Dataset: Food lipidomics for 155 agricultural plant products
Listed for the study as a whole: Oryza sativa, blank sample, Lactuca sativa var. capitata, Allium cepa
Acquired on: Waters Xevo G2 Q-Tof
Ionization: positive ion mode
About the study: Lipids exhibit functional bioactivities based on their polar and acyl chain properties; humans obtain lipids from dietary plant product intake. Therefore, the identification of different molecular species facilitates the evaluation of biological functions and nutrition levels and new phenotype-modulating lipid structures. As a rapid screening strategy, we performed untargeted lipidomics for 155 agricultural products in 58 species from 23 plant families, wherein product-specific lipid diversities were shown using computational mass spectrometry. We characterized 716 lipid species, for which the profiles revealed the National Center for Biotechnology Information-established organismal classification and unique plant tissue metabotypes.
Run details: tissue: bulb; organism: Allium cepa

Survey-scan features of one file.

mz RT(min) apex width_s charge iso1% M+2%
573.485 9.81 3.5e2 3 - - -
971.889 9.81 6.8e2 4 - - -
130.051 9.81 2.9e2 2 - - -
118.085 9.83 3.7e2 2 - - -
398.384 9.83 7.0e2 3 - - -
279.157 9.83 4.2e2 3 - - -
712.507 9.83 3.3e2 3 - - -
691.505 9.83 3.1e2 1 - - -
171.140 9.83 2.9e2 3 - - -
933.858 9.84 6.7e2 2 - - -
638.684 9.84 3.5e2 2 - - -
1376.280 9.84 4.7e2 3 - - -
970.877 9.85 8.3e2 5 - - -
697.672 9.85 8.8e2 3 - - -
149.936 9.85 5.8e2 2 - - -
111.089 9.85 3.5e2 1 - - -
1058.978 9.85 2.8e2 1 - - -
714.498 9.86 4.5e2 2 - - -
399.388 9.86 3.1e2 3 - - -
171.150 9.86 3.8e2 5 - - -
1375.318 9.86 3.0e2 2 - - -
392.286 9.87 5.7e2 4 - - -
710.486 9.87 3.6e2 2 - - -
139.125 9.87 3.0e2 2 - - -
933.869 9.87 6.2e2 4 - - -
573.496 9.87 2.7e2 1 - - -
129.104 9.88 5.5e2 4 - - -
1141.037 9.88 5.3e2 1 - - -
1376.322 9.88 4.5e2 2 1 65 -
1148.859 9.88 4.1e2 1 - - -
693.436 9.88 3.8e2 2 - - -
715.505 9.88 4.6e2 1 - - -
149.021 9.89 9.4e2 6 - - -
697.652 9.89 3.2e2 2 - - -
690.524 9.89 2.7e2 4 - - -
999.918 9.89 4.3e2 3 - - -
671.458 9.89 3.9e2 2 - - -
738.711 9.89 2.8e2 5 - - -
171.126 9.89 2.7e2 2 - - -
932.856 9.90 7.7e2 2 - - -
207.160 9.90 4.1e2 2 - - -
1145.864 9.91 6.1e2 5 1 59 -
898.838 9.91 3.2e2 3 - - -
199.167 9.91 2.8e2 3 - - -
190.960 9.91 8.7e2 6 - - -
1058.997 9.91 8.0e2 4 - - -
1141.059 9.91 5.9e2 3 1 81 74
1375.330 9.91 3.1e2 2 - - -
111.088 9.91 2.9e2 1 - - -
170.133 9.91 8.1e2 2 - - -
1142.043 9.91 5.2e2 5 1 84 -
111.095 9.91 3.9e2 3 - - -
1099.021 9.91 3.9e2 3 - - -
715.485 9.91 3.9e2 2 - - -
1059.987 9.91 3.1e2 2 - - -
859.811 9.92 7.3e2 3 - - -
691.512 9.92 3.3e2 1 - - -
696.659 9.92 7.2e2 4 - - -
338.345 9.92 5.2e2 2 - - -
900.837 9.93 3.8e2 3 - - -
871.576 9.93 3.1e2 6 - - -
1147.854 9.93 6.0e2 4 - - -
398.372 9.93 4.2e2 2 - - -
167.032 9.93 3.8e2 7 - - -
1098.005 9.93 3.6e2 4 - - -
963.831 9.93 3.0e2 2 - - -
960.901 9.94 7.2e2 1 - - -
1147.875 9.94 5.6e2 3 - - -
279.163 9.94 3.0e2 2 - - -
1231.912 9.94 2.7e2 2 - - -
149.025 9.94 8.3e2 4 - - -
427.379 9.94 3.0e2 4 - - -
961.883 9.94 4.2e2 1 - - -
697.673 9.94 2.8e2 2 - - -
899.852 9.95 4.1e2 2 - - -
984.897 9.95 2.8e2 2 - - -
710.481 9.95 4.5e2 2 - - -
118.086 9.95 3.8e2 3 - - -
999.904 9.96 6.8e2 4 - - -
199.158 9.96 3.7e2 3 - - -
693.453 9.96 3.5e2 2 - - -
695.460 9.96 2.9e2 4 - - -
1000.907 9.96 7.7e2 2 - - -
1058.009 9.96 7.6e2 2 1 89 -
392.289 9.97 6.1e2 3 - - -
241.201 9.97 6.0e2 3 - - -
858.821 9.97 4.6e2 2 - - -
691.509 9.97 3.4e2 2 - - -
712.495 9.97 3.4e2 1 - - -
130.051 9.97 3.3e2 6 - - -
784.577 9.97 2.7e2 4 - - -
188.958 9.97 9.0e2 10 - - -
150.030 9.97 5.1e2 1 - - -
149.027 9.97 4.8e2 2 - - -
1000.922 9.97 4.5e2 3 - - -
427.378 9.97 2.8e2 4 - - -
1227.135 9.98 5.9e2 3 - - -
169.132 9.98 3.2e2 3 - - -
858.788 9.98 4.2e2 2 - - -
171.147 9.99 5.0e2 3 - - -
712.458 9.99 3.5e2 3 - - -
198.154 9.99 3.1e2 2 - - -
710.483 10.00 4.2e2 3 - - -
1229.158 10.00 3.0e2 4 - - -
171.150 10.00 4.3e2 3 - - -
209.077 10.01 2.6e2 2 - - -
1227.115 10.02 6.7e2 2 1 85 -
985.926 10.02 3.6e2 2 - - -
141.091 10.03 3.4e2 2 - - -
188.957 10.03 9.7e2 8 - - -
758.566 10.03 3.6e2 3 - - -
984.928 10.04 3.1e2 2 - - -
714.520 10.05 3.1e2 4 - - -
717.466 10.05 2.6e2 3 - - -
188.961 10.05 8.9e2 2 - - -
671.444 10.05 3.8e2 2 - - -
1026.941 10.05 3.2e2 2 - - -
338.345 10.06 4.4e2 3 - - -
171.148 10.06 4.2e2 6 - - -
688.491 10.06 8.8e2 4 - - -
199.172 10.06 3.2e2 3 - - -
130.051 10.06 3.0e2 2 - - -
1060.015 10.07 8.6e2 2 - - -
1149.889 10.07 5.9e2 2 - - -
949.893 10.07 4.9e2 1 - - -
1147.845 10.07 3.3e2 5 - - -
693.456 10.07 3.3e2 4 - - -
695.438 10.07 6.5e2 2 - - -
279.160 10.07 4.7e2 4 - - -
713.508 10.07 4.4e2 2 - - -
125.104 10.07 3.8e2 2 - - -
199.166 10.08 3.3e2 2 - - -
190.956 10.08 7.8e2 2 - - -
129.102 10.09 4.0e2 7 - - -
948.923 10.09 3.1e2 2 - - -
167.036 10.09 4.9e2 3 - - -
1149.853 10.09 4.0e2 1 - - -
716.505 10.09 2.7e2 2 - - -
689.483 10.10 5.8e2 2 - - -
338.335 10.10 3.9e2 4 - - -
573.484 10.10 4.9e2 2 - - -
714.528 10.10 3.2e2 2 - - -
688.486 10.11 8.5e2 5 - - -
392.285 10.12 5.8e2 5 - - -
199.167 10.13 2.7e2 4 - - -
190.960 10.13 9.3e2 2 - - -
327.074 10.13 5.0e2 2 - - -
1058.991 10.13 4.4e2 3 - - -
712.487 10.13 4.3e2 3 - - -
241.203 10.13 2.8e2 2 - - -
392.292 10.14 5.6e2 2 - - -
910.858 10.14 3.7e2 2 - - -
946.888 10.14 2.7e2 4 - - -
711.478 10.14 2.7e2 5 - - -
693.443 10.15 6.0e2 3 - - -
909.882 10.16 7.1e2 3 - - -
972.934 10.16 2.7e2 3 - - -
129.107 10.17 3.3e2 3 - - -
972.894 10.18 7.7e2 3 1 97 -
338.347 10.18 3.6e2 5 - - -
198.159 10.18 3.5e2 1 - - -
158.152 10.18 3.3e2 2 - - -
910.881 10.18 2.9e2 2 - - -
118.089 10.18 3.5e2 4 - - -
111.092 10.19 3.5e2 2 - - -
991.867 10.19 2.8e2 2 - - -
710.484 10.20 4.5e2 2 - - -
409.384 10.20 3.6e2 4 - - -
1041.701 10.20 2.6e2 2 - - -
279.158 10.20 5.1e2 6 - - -
171.151 10.20 3.1e2 3 - - -
714.501 10.20 2.9e2 2 - - -
782.583 10.20 2.8e2 1 - - -
199.171 10.21 3.3e2 3 - - -
689.513 10.21 3.6e2 1 - - -
169.136 10.22 3.5e2 6 - - -
688.495 10.22 9.3e2 1 - - -
209.084 10.22 4.0e2 2 - - -
573.477 10.22 3.5e2 1 - - -
129.107 10.22 3.0e2 2 - - -
171.148 10.23 4.6e2 4 - - -
992.877 10.23 3.9e2 4 - - -
392.288 10.24 4.4e2 6 - - -
934.869 10.24 4.5e2 4 - - -
241.203 10.24 4.0e2 3 - - -
991.858 10.24 3.6e2 1 - - -
207.159 10.25 5.4e2 2 - - -
111.093 10.25 4.4e2 2 - - -
714.494 10.25 3.4e2 2 - - -
935.895 10.25 3.1e2 1 - - -
871.567 10.26 3.0e2 3 - - -
689.496 10.26 3.8e2 3 - - -
934.885 10.27 4.3e2 3 - - -
690.495 10.27 4.1e2 2 - - -
961.895 10.28 5.8e2 3 1 29 -
118.088 10.28 4.3e2 3 - - -
688.487 10.29 7.1e2 4 - - -
710.468 10.29 5.4e2 2 - - -
693.445 10.29 3.7e2 5 - - -
141.094 10.29 3.1e2 2 - - -
